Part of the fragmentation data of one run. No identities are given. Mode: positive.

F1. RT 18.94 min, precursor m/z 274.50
[57.069, 3] [111.043, 2] [112.893, 2] [121.028, 3] [129.054, 8] [133.099, 2] [147.116, 2] [149.023, 100] [150.026, 14] [161.095, 2] [185.118, 6] [201.044, 3] [205.085, 6] [256.300, 8] [259.194, 5] [260.200, 2] [270.284, 2] [270.313, 2]

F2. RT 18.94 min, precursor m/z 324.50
[58.065, 19] [91.053, 69] [112.895, 10] [113.059, 8] [147.080, 22] [163.074, 31] [240.270, 100] [241.272, 18] [279.233, 11] [295.228, 7] [304.300, 30] [305.252, 8] [305.305, 8] [307.233, 11] [312.322, 8] [313.236, 17] [317.113, 8] [317.211, 10]

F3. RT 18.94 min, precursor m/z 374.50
[57.069, 11] [105.033, 16] [149.022, 51] [163.075, 100] [164.081, 15] [199.070, 53] [299.162, 73] [305.245, 12] [323.257, 16] [329.248, 14] [341.267, 14] [347.252, 15] [351.190, 19] [355.070, 15] [365.138, 24] [365.268, 18] [367.220, 11] [369.211, 12]

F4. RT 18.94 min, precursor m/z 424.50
[85.029, 50] [371.273, 33] [385.312, 30] [389.274, 27] [391.287, 29] [399.249, 58] [400.251, 34] [400.342, 100] [401.224, 36] [401.346, 35] [405.300, 39] [407.289, 44] [408.289, 28] [409.296, 53] [411.250, 43] [417.165, 31] [419.318, 43] [421.232, 69]

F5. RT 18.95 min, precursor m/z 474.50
[184.074, 46] [221.043, 50] [241.071, 81] [297.134, 83] [341.016, 86] [369.193, 78] [371.205, 86] [417.302, 60] [429.090, 64] [437.324, 47] [445.120, 100] [445.283, 66] [455.220, 50] [461.329, 46] [465.245, 90] [465.339, 49] [467.264, 77] [468.269, 47]

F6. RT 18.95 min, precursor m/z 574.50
[157.121, 68] [535.395, 72] [550.630, 71] [555.348, 46] [557.372, 48] [559.366, 77] [559.475, 53] [560.471, 52] [561.316, 91] [561.485, 56] [562.492, 41] [563.338, 67] [564.353, 44] [565.324, 52] [569.323, 100] [569.442, 41] [570.328, 42] [571.340, 79]

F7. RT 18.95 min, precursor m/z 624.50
[221.085, 18] [355.070, 71] [356.071, 36] [357.067, 22] [603.416, 27] [607.359, 23] [608.378, 19] [610.189, 97] [611.184, 71] [612.185, 50] [613.179, 20] [613.383, 22] [615.430, 23] [616.174, 60] [617.181, 20] [617.448, 17] [619.380, 100] [620.389, 43]

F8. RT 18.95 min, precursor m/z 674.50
[227.199, 72] [429.087, 80] [430.087, 46] [616.174, 93] [651.420, 67] [653.436, 67] [654.302, 49] [654.437, 53] [655.317, 100] [659.399, 80] [661.418, 51] [663.404, 96] [664.392, 52] [664.469, 52] [665.386, 84] [665.475, 46] [669.434, 59] [674.505, 53]

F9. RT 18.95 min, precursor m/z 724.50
[184.071, 38] [227.201, 34] [691.444, 34] [701.405, 68] [705.400, 33] [708.497, 100] [709.401, 38] [709.478, 34] [710.342, 39] [710.463, 45] [711.491, 83] [713.423, 37] [715.357, 43] [716.524, 45] [717.535, 58] [719.397, 97] [719.560, 36] [720.402, 46]

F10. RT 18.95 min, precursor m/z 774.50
[184.072, 36] [750.464, 29] [752.491, 57] [753.431, 34] [753.524, 49] [754.465, 29] [755.352, 33] [758.216, 100] [759.218, 79] [760.218, 61] [761.204, 29] [761.391, 30] [763.414, 77] [764.406, 59] [765.416, 51] [767.506, 40] [769.485, 28] [771.466, 27]

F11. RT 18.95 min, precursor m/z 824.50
[631.568, 41] [800.577, 100] [802.315, 47] [805.393, 38] [807.450, 98] [808.437, 70] [809.457, 43] [810.440, 49] [811.471, 58] [812.440, 47] [812.521, 36] [813.489, 71] [814.409, 41] [816.568, 86] [817.453, 73] [817.583, 34] [821.518, 88] [822.472, 34]

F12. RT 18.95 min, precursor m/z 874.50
[542.514, 39] [583.180, 43] [586.492, 48] [604.473, 32] [618.453, 59] [662.436, 55] [682.378, 37] [851.483, 30] [853.580, 34] [854.570, 68] [855.442, 41] [855.524, 72] [856.501, 100] [862.621, 72] [863.623, 42] [864.613, 44] [865.464, 45] [867.472, 38]

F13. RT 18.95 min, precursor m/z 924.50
[470.574, 49] [752.341, 55] [756.353, 45] [810.290, 49] [882.972, 37] [903.528, 52] [906.254, 43] [906.487, 66] [907.258, 37] [907.486, 52] [908.273, 56] [908.539, 52] [911.513, 50] [914.439, 33] [921.498, 100] [922.018, 48] [922.554, 38] [922.624, 33]

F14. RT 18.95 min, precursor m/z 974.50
[534.292, 74] [678.422, 84] [696.367, 97] [844.246, 94] [900.205, 71] [956.550, 73] [957.569, 72] [958.143, 82] [962.152, 100] [962.391, 91] [962.606, 64] [962.645, 69] [963.602, 64] [968.567, 83] [969.146, 73] [971.539, 91] [971.669, 73] [972.538, 83]

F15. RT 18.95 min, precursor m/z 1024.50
[958.159, 57] [1003.524, 51] [1006.679, 78] [1007.581, 45] [1008.153, 52] [1008.513, 45] [1008.696, 77] [1009.106, 44] [1009.583, 100] [1010.549, 44] [1010.824, 89] [1013.955, 67] [1014.617, 67] [1016.649, 48] [1020.682, 94] [1021.460, 45] [1022.612, 97] [1022.688, 52]

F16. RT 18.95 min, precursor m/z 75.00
[51.021, 4] [53.001, 8] [53.038, 6] [55.052, 9] [56.049, 4] [58.028, 7] [58.067, 4] [59.048, 100] [60.045, 13] [60.080, 5] [61.030, 21] [61.086, 3] [65.037, 4] [69.044, 30] [70.062, 7] [71.066, 5] [72.043, 4] [72.079, 5]

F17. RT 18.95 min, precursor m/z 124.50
[58.066, 37] [59.050, 31] [59.074, 19] [65.039, 22] [70.065, 13] [72.081, 10] [73.066, 36] [77.039, 15] [79.056, 11] [91.057, 11] [93.058, 13] [103.055, 9] [108.079, 24] [114.094, 10] [118.087, 100] [119.088, 11] [121.029, 25] [121.090, 9]

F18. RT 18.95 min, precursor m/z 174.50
[59.048, 16] [73.064, 28] [91.054, 16] [93.069, 20] [107.050, 15] [130.066, 16] [135.043, 28] [135.101, 32] [149.025, 69] [150.026, 18] [156.084, 18] [158.100, 20] [158.154, 100] [162.113, 34] [163.036, 21] [163.122, 26] [170.095, 19] [172.108, 18]

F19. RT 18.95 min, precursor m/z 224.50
[91.054, 12] [93.069, 14] [117.069, 14] [121.028, 12] [140.999, 14] [145.097, 14] [149.020, 74] [158.026, 15] [159.062, 24] [173.079, 15] [177.053, 17] [205.157, 100] [206.160, 15] [207.171, 15] [217.101, 16] [219.172, 19] [220.180, 35] [222.116, 17]

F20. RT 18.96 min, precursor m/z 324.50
[58.065, 19] [91.054, 68] [112.895, 9] [113.058, 13] [131.072, 8] [147.078, 21] [163.075, 30] [240.270, 100] [241.272, 21] [279.229, 13] [295.229, 9] [301.140, 14] [304.298, 40] [305.302, 10] [313.237, 24] [314.336, 8] [317.108, 9] [317.208, 10]

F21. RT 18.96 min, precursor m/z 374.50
[149.025, 69] [163.076, 100] [199.073, 56] [299.164, 89] [305.249, 49] [323.261, 21] [329.246, 41] [343.154, 21] [347.261, 37] [351.197, 53] [353.262, 23] [355.068, 37] [356.284, 25] [365.141, 50] [365.272, 23] [369.225, 25] [371.105, 22] [371.314, 22]

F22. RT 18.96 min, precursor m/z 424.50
[85.029, 70] [227.202, 37] [269.181, 32] [367.288, 34] [389.269, 50] [399.243, 48] [400.341, 100] [401.339, 84] [402.338, 32] [403.230, 34] [403.319, 46] [407.281, 37] [408.287, 37] [409.287, 51] [413.251, 44] [415.252, 46] [417.321, 54] [421.233, 56]

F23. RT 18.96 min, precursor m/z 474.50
[184.075, 41] [221.042, 44] [241.072, 46] [295.109, 39] [297.135, 47] [341.019, 81] [369.188, 53] [371.206, 44] [429.090, 43] [445.122, 98] [447.351, 40] [455.223, 48] [457.286, 38] [459.311, 43] [461.322, 72] [463.345, 44] [465.247, 91] [467.262, 100]

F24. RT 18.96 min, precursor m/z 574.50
[157.123, 52] [550.633, 61] [551.628, 63] [553.311, 47] [553.403, 45] [554.334, 43] [557.363, 44] [559.376, 43] [559.473, 88] [560.485, 51] [561.316, 91] [561.482, 46] [563.329, 46] [565.344, 69] [569.320, 100] [569.423, 43] [571.346, 69] [572.395, 47]

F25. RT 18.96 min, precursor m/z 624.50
[221.085, 19] [355.069, 72] [356.073, 31] [357.068, 20] [600.455, 20] [603.408, 20] [609.379, 19] [610.187, 100] [611.187, 61] [612.184, 59] [613.190, 24] [615.437, 19] [616.177, 47] [616.448, 17] [617.185, 20] [619.383, 84] [620.394, 39] [621.395, 26]

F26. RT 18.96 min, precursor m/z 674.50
[227.200, 31] [341.022, 31] [429.089, 54] [616.180, 42] [617.167, 35] [650.436, 41] [652.388, 33] [653.427, 76] [654.443, 58] [655.314, 100] [655.420, 44] [656.326, 31] [659.398, 27] [661.414, 43] [664.454, 56] [665.400, 28] [669.309, 30] [671.434, 33]

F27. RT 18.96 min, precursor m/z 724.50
[184.074, 85] [227.202, 52] [691.486, 42] [701.372, 75] [701.429, 42] [704.538, 66] [705.400, 48] [705.498, 48] [707.111, 44] [708.444, 52] [709.369, 69] [711.437, 56] [713.344, 43] [714.399, 44] [716.517, 49] [717.393, 59] [719.406, 100] [720.405, 55]

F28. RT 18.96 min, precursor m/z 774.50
[184.071, 34] [281.052, 45] [616.169, 41] [752.267, 37] [752.466, 37] [753.406, 32] [755.371, 40] [757.534, 40] [758.236, 88] [759.218, 100] [759.551, 33] [760.220, 48] [761.254, 29] [762.552, 36] [763.432, 68] [765.416, 60] [766.353, 32] [767.579, 51]

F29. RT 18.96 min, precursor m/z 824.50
[800.574, 39] [801.428, 28] [801.566, 33] [803.485, 45] [804.450, 43] [805.418, 37] [806.583, 29] [807.455, 30] [811.485, 100] [812.504, 41] [812.577, 26] [813.501, 30] [814.563, 37] [815.462, 29] [816.566, 49] [817.475, 31] [817.576, 42] [822.503, 28]

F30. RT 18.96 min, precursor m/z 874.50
[332.328, 50] [618.443, 37] [671.452, 38] [707.516, 37] [734.363, 40] [851.457, 39] [853.345, 39] [855.475, 39] [855.522, 100] [856.543, 44] [862.402, 52] [863.494, 50] [867.473, 39] [867.585, 48] [870.505, 48] [871.513, 39] [872.523, 37] [874.497, 66]

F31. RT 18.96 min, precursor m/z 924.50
[660.426, 51] [692.370, 64] [786.292, 53] [854.276, 46] [903.095, 47] [903.451, 52] [906.262, 52] [908.265, 100] [909.271, 52] [909.576, 76] [911.520, 42] [912.602, 76] [913.526, 62] [918.591, 95] [919.448, 60] [920.699, 43] [922.003, 67] [922.555, 79]

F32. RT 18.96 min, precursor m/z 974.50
[616.180, 48] [950.527, 60] [951.479, 45] [954.662, 45] [955.552, 50] [956.129, 60] [957.538, 67] [958.171, 100] [960.167, 43] [961.542, 60] [963.058, 45] [963.540, 65] [964.104, 45] [964.537, 40] [969.467, 40] [970.576, 45] [970.769, 45] [972.650, 90]

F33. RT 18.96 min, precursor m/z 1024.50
[964.158, 26] [999.607, 31] [1001.452, 35] [1001.620, 33] [1002.807, 33] [1003.612, 100] [1006.621, 34] [1008.593, 27] [1008.831, 27] [1009.586, 40] [1012.544, 22] [1013.600, 36] [1015.491, 36] [1015.561, 36] [1016.568, 31] [1016.637, 45] [1020.586, 31] [1021.588, 36]

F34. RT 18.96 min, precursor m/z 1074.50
[802.411, 33] [900.283, 35] [912.251, 22] [956.170, 29] [1050.614, 61] [1051.631, 21] [1054.786, 24] [1055.600, 24] [1055.675, 24] [1056.960, 38] [1063.582, 43] [1066.504, 24] [1068.479, 24] [1068.588, 28] [1069.680, 67] [1070.317, 33] [1071.539, 100] [1072.683, 52]

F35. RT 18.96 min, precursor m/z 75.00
[51.022, 5] [53.001, 20] [53.038, 6] [57.041, 2] [58.026, 3] [59.048, 100] [60.052, 5] [60.078, 5] [61.027, 20] [63.025, 2] [65.038, 3] [67.051, 5] [68.052, 2] [69.042, 24] [70.064, 11] [71.062, 2] [72.041, 5] [72.077, 10]

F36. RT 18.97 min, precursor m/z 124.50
[58.065, 56] [59.049, 56] [59.072, 20] [65.039, 27] [72.081, 17] [73.066, 41] [77.039, 20] [80.051, 10] [91.054, 15] [92.051, 9] [93.057, 15] [108.081, 14] [109.012, 9] [114.091, 19] [118.088, 100] [119.087, 10] [121.031, 24] [122.096, 26]

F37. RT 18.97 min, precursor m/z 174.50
[58.064, 16] [65.038, 16] [73.063, 25] [91.052, 19] [93.065, 18] [102.088, 18] [105.034, 15] [107.081, 20] [135.042, 33] [135.101, 26] [149.021, 60] [151.098, 20] [156.081, 14] [158.152, 100] [162.109, 23] [163.038, 16] [166.082, 15] [172.108, 14]

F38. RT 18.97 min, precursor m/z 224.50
[55.054, 12] [91.053, 14] [129.071, 13] [133.099, 14] [145.101, 16] [149.023, 70] [155.068, 11] [159.064, 24] [177.053, 18] [177.128, 14] [205.157, 100] [206.160, 13] [207.164, 20] [214.091, 11] [217.101, 24] [219.172, 18] [220.181, 28] [222.115, 13]

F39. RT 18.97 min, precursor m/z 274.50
[57.071, 4] [101.059, 3] [111.044, 3] [121.028, 4] [129.056, 10] [133.099, 2] [147.118, 2] [149.023, 100] [150.027, 15] [185.117, 10] [201.043, 3] [205.087, 7] [231.210, 2] [253.216, 2] [256.302, 10] [259.192, 5] [270.283, 2] [270.316, 4]

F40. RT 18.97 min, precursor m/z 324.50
[58.065, 22] [91.055, 77] [98.985, 7] [112.895, 12] [113.061, 13] [131.076, 8] [147.083, 17] [163.076, 12] [240.270, 100] [241.275, 18] [279.236, 9] [297.244, 8] [301.141, 8] [304.300, 26] [305.308, 9] [313.240, 18] [317.120, 13] [317.214, 9]

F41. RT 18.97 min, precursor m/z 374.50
[105.034, 16] [149.024, 89] [161.134, 14] [163.077, 100] [199.073, 41] [199.927, 16] [299.163, 51] [305.248, 36] [329.252, 23] [341.260, 15] [343.161, 16] [351.196, 33] [355.071, 28] [355.282, 14] [363.242, 16] [365.141, 21] [369.233, 23] [371.223, 14]

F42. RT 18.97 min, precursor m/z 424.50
[85.028, 75] [149.024, 30] [227.197, 27] [389.272, 33] [391.291, 33] [399.246, 51] [400.337, 100] [401.328, 85] [403.317, 41] [405.235, 29] [407.277, 45] [408.291, 38] [409.288, 43] [413.257, 25] [417.324, 42] [419.317, 22] [421.234, 52] [421.314, 32]

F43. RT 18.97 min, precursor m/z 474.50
[221.045, 52] [227.199, 47] [295.111, 48] [341.018, 78] [369.192, 54] [371.205, 53] [401.310, 47] [417.299, 49] [429.095, 49] [445.115, 88] [446.121, 44] [455.218, 65] [457.283, 64] [459.313, 67] [461.319, 63] [463.337, 52] [465.247, 100] [467.261, 96]

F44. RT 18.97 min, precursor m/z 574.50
[157.124, 55] [517.394, 45] [535.394, 50] [550.631, 67] [551.310, 49] [553.408, 48] [557.383, 41] [558.343, 51] [559.475, 70] [560.320, 44] [561.302, 79] [561.498, 54] [562.313, 42] [563.328, 43] [565.339, 83] [567.353, 41] [569.326, 100] [571.343, 60]

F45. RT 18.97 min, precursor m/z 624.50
[221.084, 15] [355.073, 60] [356.072, 19] [603.412, 23] [605.336, 18] [605.425, 17] [607.383, 20] [610.189, 100] [611.187, 66] [612.189, 53] [613.181, 26] [614.182, 14] [616.174, 33] [616.451, 21] [617.183, 17] [619.381, 79] [620.402, 37] [621.383, 30]

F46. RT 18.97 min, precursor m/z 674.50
[227.200, 50] [341.015, 44] [355.062, 32] [429.085, 70] [599.242, 34] [616.171, 56] [617.174, 41] [651.372, 35] [652.450, 34] [653.375, 45] [653.431, 39] [654.436, 55] [655.329, 100] [656.365, 34] [658.424, 33] [663.414, 37] [664.454, 66] [672.435, 35]

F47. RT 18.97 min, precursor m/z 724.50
[133.085, 37] [184.070, 49] [701.396, 43] [703.383, 42] [706.413, 52] [708.314, 56] [708.479, 52] [709.413, 100] [713.503, 57] [716.509, 54] [717.568, 48] [718.400, 44] [718.535, 95] [719.393, 86] [720.381, 56] [720.508, 60] [721.481, 60] [722.450, 41]

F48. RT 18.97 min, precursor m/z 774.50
[184.074, 27] [281.052, 35] [751.353, 48] [752.507, 59] [753.485, 36] [754.466, 32] [754.569, 30] [755.510, 39] [757.449, 50] [758.221, 100] [758.462, 29] [758.539, 28] [759.210, 82] [759.512, 28] [760.225, 83] [761.204, 32] [764.409, 45] [767.478, 35]

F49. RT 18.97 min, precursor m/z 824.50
[800.564, 52] [801.326, 33] [801.584, 41] [805.435, 34] [808.476, 23] [809.457, 54] [810.469, 23] [810.558, 24] [811.490, 83] [813.481, 33] [815.455, 25] [816.597, 30] [817.457, 100] [817.583, 39] [818.466, 57] [820.461, 23] [821.498, 31] [822.497, 31]

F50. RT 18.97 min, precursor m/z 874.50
[674.393, 51] [676.405, 48] [702.418, 41] [851.470, 54] [852.471, 41] [854.374, 84] [855.345, 45] [855.522, 100] [856.521, 66] [858.544, 48] [862.475, 45] [862.609, 73] [863.506, 73] [865.516, 55] [866.523, 94] [867.449, 87] [868.459, 41] [868.573, 64]

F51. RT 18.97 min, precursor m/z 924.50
[620.448, 60] [676.387, 63] [692.382, 60] [756.335, 62] [810.289, 49] [826.253, 60] [901.529, 52] [902.252, 63] [908.253, 73] [908.373, 68] [910.409, 52] [911.548, 55] [917.492, 55] [918.441, 100] [919.543, 58] [921.997, 47] [922.538, 63] [922.625, 79]

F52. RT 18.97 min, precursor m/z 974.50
[472.576, 33] [636.420, 35] [810.286, 35] [918.186, 51] [953.513, 78] [954.555, 40] [956.653, 43] [959.507, 57] [962.566, 50] [962.633, 38] [963.587, 41] [964.559, 48] [964.639, 57] [965.535, 100] [966.159, 33] [970.136, 43] [970.560, 57] [971.620, 67]

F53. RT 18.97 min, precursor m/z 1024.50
[616.170, 65] [756.277, 50] [928.248, 72] [944.201, 56] [1002.605, 66] [1003.599, 62] [1006.809, 74] [1008.485, 75] [1009.535, 91] [1009.580, 50] [1010.639, 91] [1013.629, 67] [1014.720, 100] [1014.968, 50] [1018.160, 63] [1019.472, 50] [1020.522, 100] [1022.556, 92]

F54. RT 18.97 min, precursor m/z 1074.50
[563.226, 30] [886.232, 48] [942.198, 77] [1051.566, 81] [1054.635, 61] [1055.234, 47] [1057.470, 35] [1057.645, 35] [1058.853, 29] [1061.281, 53] [1061.617, 47] [1062.132, 41] [1062.637, 100] [1066.587, 41] [1068.561, 47] [1069.620, 35] [1069.786, 35] [1072.462, 41]

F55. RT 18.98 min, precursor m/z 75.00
[51.022, 5] [53.001, 14] [53.036, 3] [55.054, 4] [56.049, 2] [58.029, 4] [58.064, 3] [59.049, 100] [60.047, 13] [60.081, 5] [61.033, 18] [65.039, 5] [67.990, 3] [69.043, 20] [70.046, 1] [70.067, 11] [72.048, 1] [72.080, 7]

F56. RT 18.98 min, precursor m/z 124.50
[55.053, 11] [57.066, 12] [58.064, 62] [59.049, 39] [59.072, 20] [65.037, 23] [72.080, 10] [73.065, 25] [77.037, 16] [79.056, 11] [93.056, 13] [107.071, 14] [108.082, 13] [118.086, 100] [119.087, 13] [120.081, 12] [121.026, 21] [122.094, 15]

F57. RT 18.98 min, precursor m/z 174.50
[57.069, 20] [59.049, 18] [73.063, 26] [89.061, 16] [93.068, 14] [102.089, 18] [133.061, 17] [135.043, 32] [135.099, 23] [149.023, 58] [152.143, 21] [156.082, 14] [157.096, 15] [158.096, 21] [158.153, 100] [162.108, 20] [163.036, 24] [163.119, 22]

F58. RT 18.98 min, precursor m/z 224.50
[91.055, 16] [93.069, 22] [119.085, 15] [141.002, 17] [145.104, 17] [149.025, 100] [159.068, 24] [161.098, 15] [165.060, 21] [177.056, 28] [177.129, 16] [205.160, 92] [206.165, 19] [207.171, 30] [209.158, 20] [217.109, 25] [220.185, 42] [222.113, 18]

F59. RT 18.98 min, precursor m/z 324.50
[58.065, 16] [91.053, 54] [113.060, 7] [147.079, 24] [163.076, 17] [240.269, 100] [241.273, 17] [279.235, 8] [297.247, 8] [301.143, 7] [304.300, 24] [305.246, 9] [305.303, 7] [307.242, 9] [309.232, 7] [313.242, 26] [317.111, 7] [319.226, 9]

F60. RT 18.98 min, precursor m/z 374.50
[147.076, 20] [149.022, 84] [163.074, 100] [199.072, 27] [299.158, 62] [305.245, 35] [329.244, 26] [341.090, 23] [341.261, 17] [347.260, 22] [351.196, 40] [355.066, 18] [355.278, 18] [363.232, 22] [365.271, 19] [366.268, 23] [371.109, 23] [371.314, 20]

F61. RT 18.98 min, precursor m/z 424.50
[85.027, 97] [185.118, 32] [367.288, 33] [389.267, 53] [391.279, 45] [399.254, 55] [400.338, 100] [401.338, 52] [403.314, 47] [407.280, 54] [408.287, 36] [409.291, 42] [411.257, 37] [413.257, 48] [417.164, 34] [417.321, 47] [419.315, 45] [421.236, 51]

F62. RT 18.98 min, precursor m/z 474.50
[184.074, 41] [221.047, 46] [227.202, 61] [241.073, 47] [297.135, 47] [341.021, 87] [369.194, 53] [401.312, 41] [417.308, 46] [429.094, 54] [443.285, 44] [445.121, 88] [452.320, 54] [457.291, 54] [459.304, 100] [461.329, 44] [465.247, 81] [467.267, 63]

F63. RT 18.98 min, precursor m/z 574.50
[157.122, 52] [279.234, 43] [535.397, 64] [550.632, 82] [553.361, 61] [557.374, 45] [559.325, 47] [559.477, 91] [561.315, 98] [561.491, 42] [562.329, 74] [562.486, 42] [563.326, 73] [565.357, 79] [569.305, 100] [569.432, 43] [571.346, 45] [572.344, 63]

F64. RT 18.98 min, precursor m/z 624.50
[221.081, 21] [355.072, 69] [356.070, 28] [357.068, 19] [601.417, 17] [603.412, 17] [607.377, 18] [610.189, 100] [611.187, 66] [612.185, 57] [613.194, 20] [614.188, 16] [615.448, 33] [616.173, 55] [617.183, 16] [619.384, 81] [620.388, 53] [621.390, 22]

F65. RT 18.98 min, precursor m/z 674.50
[227.198, 37] [341.021, 54] [355.070, 36] [429.086, 58] [431.085, 39] [616.166, 67] [651.410, 58] [652.371, 35] [653.414, 59] [654.428, 68] [655.317, 100] [655.436, 35] [656.326, 74] [661.401, 37] [663.443, 39] [664.462, 42] [665.446, 60] [666.389, 46]

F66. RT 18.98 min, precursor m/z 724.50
[133.086, 49] [184.069, 49] [644.488, 54] [703.383, 73] [703.576, 89] [707.311, 47] [707.450, 64] [708.305, 78] [708.490, 95] [709.407, 64] [709.459, 88] [711.438, 45] [716.493, 55] [717.350, 41] [717.534, 100] [719.412, 49] [720.392, 83] [720.571, 43]

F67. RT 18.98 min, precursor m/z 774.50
[184.078, 31] [281.053, 29] [751.275, 23] [752.543, 38] [753.462, 30] [756.530, 24] [758.215, 100] [758.542, 46] [759.230, 61] [759.440, 23] [760.225, 58] [760.540, 26] [761.218, 23] [762.535, 23] [763.442, 35] [766.495, 27] [770.441, 23] [771.517, 30]

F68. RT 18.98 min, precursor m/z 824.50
[526.548, 34] [800.573, 62] [801.405, 62] [804.500, 44] [806.495, 82] [807.465, 39] [807.557, 66] [809.496, 100] [811.488, 90] [812.470, 35] [812.525, 54] [813.536, 50] [815.727, 41] [816.547, 63] [817.584, 52] [818.379, 46] [820.461, 37] [821.507, 77]

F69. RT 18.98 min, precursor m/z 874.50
[851.420, 27] [851.484, 34] [852.507, 24] [854.532, 21] [855.321, 23] [855.524, 100] [857.522, 45] [858.434, 23] [858.590, 34] [860.386, 23] [861.534, 29] [863.512, 29] [864.469, 23] [865.531, 21] [867.537, 23] [868.514, 34] [869.554, 36] [872.433, 25]

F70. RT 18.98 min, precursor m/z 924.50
[660.425, 69] [690.380, 56] [694.365, 52] [901.481, 45] [901.565, 71] [902.009, 43] [904.670, 65] [905.495, 100] [906.531, 86] [907.258, 84] [908.268, 93] [909.238, 58] [909.467, 45] [913.511, 52] [917.597, 67] [921.559, 56] [922.011, 43] [922.575, 41]

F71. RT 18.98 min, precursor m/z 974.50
[690.379, 45] [694.340, 40] [914.176, 60] [916.196, 41] [951.515, 50] [951.654, 50] [954.618, 100] [957.597, 55] [957.763, 39] [960.156, 39] [961.456, 59] [963.605, 50] [964.185, 56] [966.497, 51] [966.566, 48] [967.459, 45] [968.149, 42] [972.469, 42]

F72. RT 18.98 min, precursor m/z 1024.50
[932.215, 100] [946.133, 73] [962.164, 70] [1002.502, 66] [1004.552, 57] [1007.490, 85] [1007.567, 57] [1009.590, 67] [1013.519, 100] [1014.509, 57] [1014.599, 47] [1015.445, 47] [1015.476, 77] [1017.655, 47] [1018.638, 95] [1019.590, 57] [1021.543, 38] [1022.608, 38]

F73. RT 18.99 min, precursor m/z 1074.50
[794.307, 56] [1051.599, 39] [1053.230, 32] [1054.323, 57] [1054.521, 43] [1055.669, 36] [1056.529, 36] [1058.274, 36] [1059.524, 100] [1060.697, 36] [1064.131, 43] [1065.518, 29] [1067.612, 54] [1068.013, 43] [1068.646, 79] [1070.595, 36] [1071.511, 36] [1072.712, 29]

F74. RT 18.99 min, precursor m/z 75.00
[51.023, 4] [52.028, 1] [53.002, 7] [53.038, 7] [54.034, 2] [55.055, 7] [56.048, 3] [58.065, 3] [59.048, 100] [60.048, 7] [60.081, 3] [61.028, 11] [67.986, 2] [68.995, 1] [69.043, 14] [70.063, 11] [72.044, 2] [72.080, 2]

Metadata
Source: Homo sapiens
MS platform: TripleTOF 5600+
Run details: clinical group: NASH with hepatocellular carcinoma; material: serum; method: SWATH positive mode
Data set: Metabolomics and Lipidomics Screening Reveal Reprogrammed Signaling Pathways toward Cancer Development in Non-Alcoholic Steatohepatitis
